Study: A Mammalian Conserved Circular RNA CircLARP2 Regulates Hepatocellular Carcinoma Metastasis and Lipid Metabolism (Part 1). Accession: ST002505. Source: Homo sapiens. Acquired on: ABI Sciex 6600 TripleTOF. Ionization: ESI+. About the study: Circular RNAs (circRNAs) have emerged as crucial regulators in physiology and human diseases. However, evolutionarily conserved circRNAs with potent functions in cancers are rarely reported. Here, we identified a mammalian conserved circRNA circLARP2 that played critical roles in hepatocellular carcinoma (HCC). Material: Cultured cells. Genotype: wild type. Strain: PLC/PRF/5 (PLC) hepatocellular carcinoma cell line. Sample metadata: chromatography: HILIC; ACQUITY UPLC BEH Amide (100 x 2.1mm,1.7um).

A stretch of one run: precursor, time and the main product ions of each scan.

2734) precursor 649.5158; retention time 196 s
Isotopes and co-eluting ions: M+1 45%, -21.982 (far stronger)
55.059[333]
67.051[333]
69.066[667]
81.063[333]
83.082[333]
91.050[333]
93.067[333]
95.080[333]
107.091[667]
109.098[667]
121.105[667]
135.114[667]
159.110[667]
201.160[1000]
265.246[667]
339.270[667]
641.507[667]
641.524[667]

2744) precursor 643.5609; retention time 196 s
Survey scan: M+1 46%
67.050[30]
93.071[30]
95.083[30]
105.067[30]
125.096[46]
189.157[30]
203.178[30]
267.270[30]
269.229[30]
271.241[30]
339.272[30]
339.309[30]
341.273[45]
341.297[207]
395.315[30]
627.532[810]
643.565[1000]

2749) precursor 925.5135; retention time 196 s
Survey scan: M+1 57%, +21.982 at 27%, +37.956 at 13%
283.019[15]
298.984[42]
603.385[8]
632.558[8]
649.547[8]
665.462[30]
665.484[23]
665.513[15]
665.538[8]
909.463[8]
909.497[23]
909.535[43]
909.599[15]
922.609[8]
922.648[15]
925.527[1000]

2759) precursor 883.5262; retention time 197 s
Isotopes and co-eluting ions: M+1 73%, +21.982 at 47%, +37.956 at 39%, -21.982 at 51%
283.012[137]
339.296[68]
601.508[34]
623.480[170]
625.488[34]
810.528[34]
880.774[34]
883.533[1000]

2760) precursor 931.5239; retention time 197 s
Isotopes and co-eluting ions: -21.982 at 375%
283.023[29]
286.983[29]
626.505[114]
626.529[143]
626.575[29]
628.490[29]
654.477[29]
654.531[29]
654.574[86]
671.479[29]
671.515[29]
883.454[29]
883.508[57]
883.525[29]
931.517[1000]

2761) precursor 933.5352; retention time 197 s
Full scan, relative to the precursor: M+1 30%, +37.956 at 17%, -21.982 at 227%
283.009[53]
626.550[106]
627.486[106]
627.529[106]
627.550[53]
628.511[264]
628.578[53]
655.563[53]
656.564[159]
656.585[53]
656.603[53]
931.423[53]
931.487[106]
931.521[106]
931.543[106]
933.530[1000]

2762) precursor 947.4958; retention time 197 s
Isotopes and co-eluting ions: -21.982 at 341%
59.061[66]
302.956[33]
933.465[33]
933.525[66]
933.555[33]
947.497[1000]

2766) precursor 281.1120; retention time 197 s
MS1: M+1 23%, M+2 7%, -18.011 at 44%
119.676[72]
120.043[1000]
146.031[36]
151.032[36]

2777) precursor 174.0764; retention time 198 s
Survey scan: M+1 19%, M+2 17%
86.103[279]
93.045[140]
120.051[140]
130.046[140]
130.064[279]
132.051[140]
147.069[279]
157.078[140]
159.050[140]
174.079[1000]

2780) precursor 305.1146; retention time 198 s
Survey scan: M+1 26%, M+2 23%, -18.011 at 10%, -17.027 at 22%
84.042[333]
85.064[667]
95.047[333]
97.013[333]
99.032[333]
116.010[333]
116.021[333]
126.052[1000]
127.018[667]
127.026[333]
143.024[333]
144.071[333]
153.034[1000]
170.062[1000]
180.066[333]
189.030[333]
192.058[333]
202.098[667]

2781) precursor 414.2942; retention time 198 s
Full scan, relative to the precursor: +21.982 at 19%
84.039[250]
84.081[250]
101.069[250]
129.056[250]
130.043[250]
130.053[500]
133.063[250]
147.077[1000]
147.087[500]
187.072[500]
204.083[250]
268.229[250]
373.035[250]

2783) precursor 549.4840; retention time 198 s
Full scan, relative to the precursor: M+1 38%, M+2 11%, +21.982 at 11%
57.072[112]
67.051[56]
69.071[168]
71.082[56]
81.073[112]
83.084[56]
85.094[56]
95.085[56]
97.101[56]
109.095[112]
111.112[112]
111.118[56]
121.102[112]
121.113[56]
135.117[112]
219.210[112]
239.232[112]
549.479[1000]

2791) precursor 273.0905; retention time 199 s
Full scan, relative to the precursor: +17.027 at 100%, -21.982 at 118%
273.095[1000]

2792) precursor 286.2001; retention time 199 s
85.026[1000]

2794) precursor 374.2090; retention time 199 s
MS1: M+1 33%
86.096[667]
99.085[333]
196.171[1000]
196.179[333]
209.140[333]
226.161[333]
237.119[333]
237.137[667]
254.157[667]
271.178[333]
271.197[333]

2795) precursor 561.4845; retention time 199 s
89.060[200]
97.105[400]
111.112[200]
184.065[200]
295.269[200]
337.269[200]
561.485[1000]

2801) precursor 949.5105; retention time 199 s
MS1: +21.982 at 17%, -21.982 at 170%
908.510[174]
949.513[1000]

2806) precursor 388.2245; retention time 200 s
76.040[84]
95.088[84]
137.048[84]
151.052[126]
173.127[84]
175.148[126]
179.053[168]
193.152[84]
210.180[1000]
240.189[126]
251.150[268]
268.174[665]
285.198[126]
285.222[84]
286.188[84]
308.168[84]
343.208[84]
354.173[126]

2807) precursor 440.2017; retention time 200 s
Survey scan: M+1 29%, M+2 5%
44.047[55]
86.091[55]
86.098[55]
184.073[1000]
286.105[55]

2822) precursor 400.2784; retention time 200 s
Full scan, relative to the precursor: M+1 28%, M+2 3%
74.025[55]
81.072[55]
87.053[169]
88.043[83]
116.037[55]
127.043[55]
133.062[1000]
173.053[83]
211.208[138]
240.226[55]
268.222[83]

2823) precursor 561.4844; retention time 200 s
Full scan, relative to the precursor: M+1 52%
69.067[121]
83.080[121]
95.085[241]
104.107[121]
111.121[121]
123.116[121]
135.109[121]
184.084[121]
237.213[121]
561.482[1000]

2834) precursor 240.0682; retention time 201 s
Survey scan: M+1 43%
91.058[667]
103.046[333]
107.044[667]
120.086[667]
123.022[333]
133.015[333]
135.053[333]
135.068[333]
151.014[1000]

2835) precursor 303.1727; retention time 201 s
97.008[333]
145.099[333]
146.055[667]
182.150[667]
182.160[667]
188.067[333]
206.146[333]
240.133[333]
240.146[1000]
257.098[333]
258.131[333]

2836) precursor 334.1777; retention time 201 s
56.047[500]
84.082[1000]
104.047[500]
144.103[1000]
146.053[500]
185.073[500]
234.087[500]
234.104[500]
238.218[500]
261.104[1000]
316.285[500]

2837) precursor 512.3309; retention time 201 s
89.056[156]
104.103[467]
133.081[156]
184.073[1000]
494.309[311]
494.349[156]
512.328[778]

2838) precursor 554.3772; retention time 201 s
71.035[200]
73.030[200]
104.106[1000]
177.036[400]
177.049[400]
179.025[200]
181.029[200]
196.063[200]
230.048[200]
232.028[400]
234.050[400]
338.044[400]
338.055[400]
340.037[400]
391.050[400]
446.057[800]
450.030[400]
554.369[600]

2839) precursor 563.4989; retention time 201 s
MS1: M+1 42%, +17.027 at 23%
71.084[1000]
83.082[1000]
95.083[1000]
184.065[1000]
239.247[1000]
265.260[1000]

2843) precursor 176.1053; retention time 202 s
70.065[333]
71.067[667]
71.072[333]
77.038[333]
84.039[333]
104.049[667]
130.067[667]
131.055[1000]
131.069[667]
132.038[667]
159.055[667]

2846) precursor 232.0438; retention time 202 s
70.064[56]
84.078[56]
105.057[112]
126.093[56]
133.088[224]
146.053[112]
146.060[112]
159.084[56]
160.071[168]
160.094[56]
161.078[1000]
174.081[56]

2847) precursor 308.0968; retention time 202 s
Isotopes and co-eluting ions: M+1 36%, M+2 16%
69.067[500]
122.988[1000]
161.084[500]
167.009[500]
194.032[500]

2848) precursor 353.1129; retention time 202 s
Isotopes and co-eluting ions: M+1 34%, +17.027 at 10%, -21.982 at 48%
80.942[1000]
161.045[1000]
203.028[1000]
307.106[1000]
307.264[1000]
310.068[1000]
353.116[1000]

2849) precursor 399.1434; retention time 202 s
70.062[500]
122.063[500]
136.063[1000]
228.119[1000]
250.087[500]
256.092[500]
256.116[500]
298.030[500]

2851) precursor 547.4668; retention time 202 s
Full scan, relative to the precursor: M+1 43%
67.056[124]
69.067[124]
81.063[124]
95.080[248]
95.088[124]
107.078[124]
137.129[124]
149.131[124]
184.071[124]
219.204[124]
547.472[1000]

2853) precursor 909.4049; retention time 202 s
604.508[1000]
632.527[500]
640.372[500]
649.501[500]

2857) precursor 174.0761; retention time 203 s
44.048[93]
72.082[93]
84.042[93]
86.096[186]
86.996[93]
103.023[93]
110.060[93]
120.054[186]
130.035[93]
130.061[93]
130.072[93]
132.039[93]
147.069[186]
157.052[186]
172.051[93]
172.068[93]
174.077[1000]

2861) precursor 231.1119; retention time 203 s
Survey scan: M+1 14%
86.000[400]
86.012[600]
86.993[200]
113.980[200]
116.018[400]
117.051[200]
128.014[200]
128.054[200]
130.066[400]
132.015[200]
132.077[600]
132.091[800]
137.069[200]
142.056[600]
142.070[400]
155.990[400]
155.999[200]
159.093[1000]

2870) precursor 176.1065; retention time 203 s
70.060[1000]
131.053[1000]

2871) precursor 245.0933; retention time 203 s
44.049[1000]
86.092[1000]
113.034[1000]
199.093[1000]

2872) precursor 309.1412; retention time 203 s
120.085[1000]
263.097[333]

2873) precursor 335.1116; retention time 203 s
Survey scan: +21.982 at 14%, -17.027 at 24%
61.009[250]
84.047[500]
98.057[1000]
102.053[250]
104.047[500]
104.053[500]
144.060[1000]
156.046[250]
162.073[500]
202.022[250]
203.066[250]
217.062[500]
244.055[250]
271.102[250]
335.113[250]

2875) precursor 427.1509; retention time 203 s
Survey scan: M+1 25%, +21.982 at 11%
70.059[250]
80.945[250]
120.077[250]
160.037[500]
217.054[750]
217.069[1000]
220.039[250]
250.101[750]
250.121[250]
335.090[500]
335.098[250]
410.365[250]

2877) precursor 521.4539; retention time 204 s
57.075[1000]
178.107[1000]
184.063[1000]

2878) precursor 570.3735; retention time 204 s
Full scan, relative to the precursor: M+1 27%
104.103[36]
133.083[36]
177.114[36]
184.075[1000]
371.230[108]

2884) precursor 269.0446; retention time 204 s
72.083[1000]
85.063[500]
88.020[500]
136.058[1000]
137.058[1000]
148.019[1000]
181.053[500]

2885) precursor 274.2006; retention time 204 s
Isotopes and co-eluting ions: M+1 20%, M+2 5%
85.029[1000]
85.100[250]

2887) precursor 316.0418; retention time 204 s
96.043[1000]
160.012[500]
199.073[500]
235.077[1000]
241.085[500]
241.098[500]
243.107[500]
256.105[500]
258.065[500]
270.113[500]

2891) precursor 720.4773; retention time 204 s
184.072[667]
535.462[333]
535.501[333]
720.472[1000]

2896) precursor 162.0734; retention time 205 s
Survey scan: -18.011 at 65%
58.068[250]
58.998[1000]
73.010[250]
80.046[250]
84.044[250]
99.021[250]
105.002[250]

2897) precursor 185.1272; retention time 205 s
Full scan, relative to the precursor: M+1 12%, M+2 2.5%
45.036[500]
84.082[500]
95.084[500]
97.077[1000]
110.072[500]
123.083[500]
123.108[500]
141.096[1000]
141.103[500]
158.066[500]

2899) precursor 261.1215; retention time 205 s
56.053[333]
81.034[667]
82.938[333]
91.056[333]
118.061[667]
132.083[1000]
144.085[667]
146.056[1000]
146.067[1000]
188.065[333]

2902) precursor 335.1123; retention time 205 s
56.051[333]
69.066[333]
84.042[1000]
91.051[333]
98.053[333]
102.047[333]
102.059[667]
104.040[333]
104.056[1000]
116.072[333]
144.068[1000]
202.034[667]
217.060[1000]

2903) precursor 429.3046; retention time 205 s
86.095[1000]
98.980[333]
185.126[333]
199.178[667]
199.192[667]

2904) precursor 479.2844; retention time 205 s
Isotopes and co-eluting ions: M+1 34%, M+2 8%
86.094[500]
120.079[167]
136.077[500]
136.087[333]
219.142[167]
227.168[167]
249.159[1000]
249.172[500]
277.156[833]

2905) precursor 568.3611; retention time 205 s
86.090[333]
184.072[1000]
184.084[667]
256.830[333]
324.231[667]
341.188[333]
409.283[333]
437.253[333]
455.310[333]

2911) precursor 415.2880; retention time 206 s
86.094[1000]
119.081[750]
137.043[250]
143.115[750]
143.125[250]
171.114[500]

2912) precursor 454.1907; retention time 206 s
436.161[1000]

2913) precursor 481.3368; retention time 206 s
184.069[1000]

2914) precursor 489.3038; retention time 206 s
120.079[500]
120.090[500]
183.153[500]
211.137[1000]
279.172[1000]

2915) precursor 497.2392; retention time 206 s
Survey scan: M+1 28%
88.063[120]
104.047[360]
176.106[240]
177.043[360]
179.042[120]
203.110[120]
205.102[120]
221.127[240]
231.110[240]
249.128[1000]
350.175[240]
362.143[240]
497.244[120]

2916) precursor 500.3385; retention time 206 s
177.032[1000]
227.175[1000]
298.208[1000]
324.728[1000]
